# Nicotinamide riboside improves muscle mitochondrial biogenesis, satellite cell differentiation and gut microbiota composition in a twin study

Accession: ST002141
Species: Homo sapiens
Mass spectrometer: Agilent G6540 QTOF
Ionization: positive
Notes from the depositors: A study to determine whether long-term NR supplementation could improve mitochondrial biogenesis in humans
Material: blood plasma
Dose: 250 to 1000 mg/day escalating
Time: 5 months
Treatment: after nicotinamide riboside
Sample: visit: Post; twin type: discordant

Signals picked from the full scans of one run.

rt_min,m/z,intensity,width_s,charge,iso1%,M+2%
0.47,617.475,4.7e3,2,1,40,-
0.47,540.301,4.4e3,2,-,-,-
0.47,313.238,4.0e3,2,-,-,-
0.47,363.310,3.7e3,4,-,-,-
0.47,163.075,3.6e3,2,-,-,-
0.47,724.223,3.3e3,2,-,-,-
0.47,639.530,3.1e3,2,-,-,-
0.47,277.216,2.6e3,3,-,-,-
0.48,387.194,8.7e4,2,1,20,-
0.48,431.232,1.8e4,2,-,-,-
0.48,432.239,1.6e4,2,-,-,-
0.48,512.416,1.1e4,3,1,31,-
0.48,315.135,9.8e3,2,-,-,-
0.48,183.078,8.7e3,2,-,-,-
0.48,324.202,8.1e3,2,-,-,-
0.48,556.442,7.8e3,3,-,-,-
0.48,672.380,5.7e3,2,-,-,-
0.48,716.403,5.4e3,2,-,-,-
0.48,417.337,5.2e3,3,-,-,-
0.48,628.353,4.7e3,2,-,-,-
0.48,600.467,4.3e3,3,-,-,-
0.48,331.130,4.0e3,2,-,-,-
0.48,584.474,3.2e3,5,-,-,-
0.48,315.195,2.9e3,3,-,-,-
0.49,207.159,9.4e4,2,-,-,-
0.49,431.316,2.2e4,2,-,-,-
0.49,224.186,1.6e4,2,-,-,-
0.49,200.165,1.0e4,2,-,-,-
0.49,131.107,1.0e4,2,-,-,-
0.49,73.065,9.2e3,2,-,-,-
0.49,430.244,8.0e3,4,-,-,-
0.49,109.101,6.5e3,2,-,-,-
0.49,198.148,3.2e3,2,-,-,-
0.49,437.372,3.2e3,3,-,-,-
0.49,752.372,2.6e3,5,1,49,-
0.50,182.058,2.2e4,2,-,-,-
0.50,655.316,1.9e4,2,1,39,-
0.50,165.031,1.3e4,2,-,-,-
0.50,338.181,9.1e3,2,-,-,-
0.50,406.207,4.7e3,2,-,-,-
0.50,470.261,4.2e3,2,-,-,-
0.50,591.316,3.6e3,2,1,44,-
0.50,436.253,3.4e3,2,-,-,-
0.50,165.127,2.8e3,2,-,-,-
0.50,311.223,2.4e3,5,-,-,-
0.51,514.286,8.6e4,2,1,24,-
0.51,583.255,6.9e4,2,-,-,-
0.51,266.160,4.0e4,2,1,16,-
0.51,249.134,4.0e4,2,1,13,-
0.51,582.247,2.3e4,2,-,-,-
0.51,287.149,1.1e4,2,-,-,-
0.51,581.240,8.9e3,2,-,-,-
0.51,762.411,7.2e3,2,1,41,24
0.51,322.186,4.5e3,2,-,-,-
0.51,347.222,3.9e3,2,-,-,-
0.51,536.270,3.7e3,2,-,-,-
0.51,263.128,3.1e3,3,-,-,-
0.51,564.297,2.3e3,2,-,-,-
0.52,251.186,3.5e3,2,-,-,-
0.52,512.270,3.0e3,6,-,-,-
0.53,452.213,4.9e3,2,-,-,-
0.53,211.144,4.5e3,2,-,-,-
0.53,284.331,3.4e3,2,-,-,-
0.53,111.117,3.4e3,3,-,-,-
0.53,153.128,3.3e3,2,-,-,-
0.53,796.396,2.5e3,4,1,59,-
0.53,301.119,2.4e3,4,-,-,-
0.54,195.088,3.8e4,2,-,-,-
0.54,193.144,4.2e3,2,-,-,-
0.55,363.217,4.3e4,2,1,25,-
0.55,197.129,6.0e3,2,-,-,-
0.55,289.118,6.0e3,2,-,-,-
0.55,350.325,2.7e3,14,-,-,-
0.56,198.053,4.2e4,2,-,-,-
0.56,181.026,2.5e4,2,-,-,-
0.56,370.208,6.1e3,2,-,-,-
0.56,136.112,5.0e3,12,-,-,-
0.57,595.348,1.1e4,2,1,40,-
0.57,593.333,1.1e4,2,1,43,-
0.57,319.130,3.4e3,4,-,-,-
0.58,597.362,6.4e3,2,-,-,-
0.58,271.206,5.4e3,2,-,-,-
0.58,69.070,4.9e3,4,-,-,-
0.58,294.111,2.5e3,2,-,-,-
0.59,114.091,2.0e6,2,1,6,-
0.59,227.176,2.1e5,2,-,-,-
0.59,79.054,5.0e3,2,-,-,-
0.59,96.081,4.1e3,2,-,-,-
0.59,776.538,4.1e3,3,1,45,-
0.60,583.255,8.0e4,2,1,46,-
0.60,615.245,9.7e3,2,1,42,14
0.60,582.247,6.9e3,3,-,-,-
0.60,220.146,5.0e3,2,-,-,-
0.60,210.222,4.0e3,3,-,-,-
0.60,581.239,3.0e3,2,-,-,-
0.61,333.145,9.3e3,4,1,18,-
0.62,284.171,1.1e4,2,-,-,-
0.62,267.144,9.5e3,2,-,-,-
0.62,402.358,4.2e3,2,-,-,-
0.63,460.275,1.8e4,2,1,21,-
0.63,144.982,8.3e3,5,-,-,-
0.63,146.980,4.5e3,5,-,-,-
0.63,601.263,3.9e3,4,1,37,-
0.63,315.135,2.5e3,3,-,-,-
0.64,665.245,1.2e4,3,1,42,12
0.64,166.159,8.7e3,2,-,-,-
0.64,144.175,5.6e3,2,-,-,-
0.64,599.250,5.0e3,5,1,49,-
0.64,902.698,2.6e3,2,1,53,-
0.64,184.206,2.4e3,3,-,-,-
0.65,585.269,2.5e4,3,1,33,-
0.65,100.076,1.9e4,2,-,-,-
0.65,615.244,1.1e4,2,1,46,-
0.65,876.683,9.2e3,2,1,51,-
0.65,874.668,8.8e3,2,1,54,-
0.65,878.698,7.4e3,2,1,45,-
0.65,872.653,6.7e3,2,1,48,-
0.65,228.232,6.2e3,2,1,18,-
0.65,900.682,2.4e3,2,1,52,-
0.66,794.607,4.7e5,2,1,50,-
0.66,792.591,2.4e5,2,1,46,-
0.66,818.606,1.4e5,2,1,46,-
0.66,791.579,3.6e4,2,-,-,-
0.66,860.616,3.1e4,2,1,49,-
0.66,816.590,2.6e4,2,1,44,-
0.66,856.584,2.5e4,2,1,49,-
0.66,854.569,2.3e4,2,1,55,-
0.66,858.599,2.3e4,2,1,54,-
0.66,848.650,1.9e4,3,1,51,-
0.66,850.667,1.8e4,2,-,-,-
0.66,862.630,1.5e4,2,1,37,-
0.66,846.635,1.3e4,4,1,57,-
0.66,844.620,7.0e3,2,1,50,-
0.66,852.678,5.7e3,2,1,44,-
0.66,864.645,5.0e3,2,1,60,-
0.67,810.600,1.5e6,2,1,45,-
0.67,834.602,6.4e5,2,1,51,-
0.67,832.587,4.2e5,2,1,53,-
0.67,768.590,2.6e5,2,1,43,-
0.67,766.576,2.4e5,2,1,45,-
0.67,830.570,4.8e4,2,1,49,-
0.67,130.159,2.6e4,2,-,-,-
0.67,1576.164,2.2e4,2,1,77,69
0.67,828.554,3.5e3,2,-,-,-
0.68,782.569,3.5e6,4,-,-,-
0.68,806.569,2.0e6,2,1,49,-
0.68,808.584,1.4e6,2,1,44,-
0.68,1591.147,1.3e5,2,1,130,94
0.68,804.552,6.1e4,2,1,50,-
0.68,742.573,4.3e4,2,1,46,-
0.68,1552.153,1.2e4,2,1,70,-
0.68,1581.186,6.5e3,3,-,-,-
0.69,784.584,3.1e6,2,1,45,-
0.69,786.599,1.3e6,3,1,39,14
0.69,780.554,3.3e5,2,-,-,-
0.69,1566.144,1.9e5,2,1,79,103
0.69,1564.129,1.1e5,2,1,97,-
0.69,184.074,3.0e4,4,1,7,-
0.69,426.357,2.0e4,3,1,33,-
0.69,778.536,1.6e4,2,1,47,-
0.69,1528.145,8.2e3,3,1,70,-
0.69,1557.164,7.0e3,2,1,62,36
0.69,125.000,6.5e3,3,-,-,-
0.69,1526.136,5.7e3,3,1,88,-
0.69,716.557,3.2e3,3,1,37,-
0.69,1583.177,3.1e3,3,1,71,-
0.69,1525.133,2.5e3,2,-,-,-
0.70,758.571,5.9e6,2,1,45,-
0.70,760.584,2.4e6,2,1,37,9
0.70,756.555,4.7e5,2,1,47,-
0.70,1516.135,3.1e5,2,1,87,91
0.70,1542.148,3.1e5,2,1,79,74
0.70,1540.132,1.7e5,2,1,91,-
0.70,772.586,6.0e4,2,1,46,-
0.70,1514.117,5.2e4,2,1,92,-
0.70,1490.117,3.8e4,2,1,82,63
0.70,746.575,3.8e4,2,1,42,-
0.70,754.538,3.2e4,2,1,47,-
0.70,1538.116,2.8e4,2,1,85,-
0.70,400.343,1.1e4,2,1,24,-
0.70,1530.148,9.2e3,2,1,86,64
0.70,1512.102,7.6e3,2,1,91,-
0.70,1504.136,7.6e3,2,1,70,-
0.70,718.570,6.5e3,4,1,42,-
0.70,1502.129,5.6e3,2,1,89,-
0.70,1536.108,3.6e3,3,1,87,-
0.70,759.421,2.5e3,3,-,-,-
0.70,1534.161,2.5e3,2,-,-,-
0.71,732.556,3.8e5,2,1,42,18
0.71,730.540,1.3e5,2,1,41,-
0.71,706.539,3.9e4,2,1,40,9
0.71,185.129,2.8e4,2,1,9,-
0.71,195.123,2.3e4,4,1,10,-
0.71,704.523,1.9e4,2,1,41,-
0.71,398.327,1.6e4,2,-,-,-
0.71,1488.101,1.2e4,2,1,88,-
0.71,396.311,6.6e3,2,1,34,-
0.71,227.176,5.5e3,4,-,-,-
0.71,1464.098,4.9e3,3,-,-,-
0.71,212.149,3.7e3,4,-,-,-
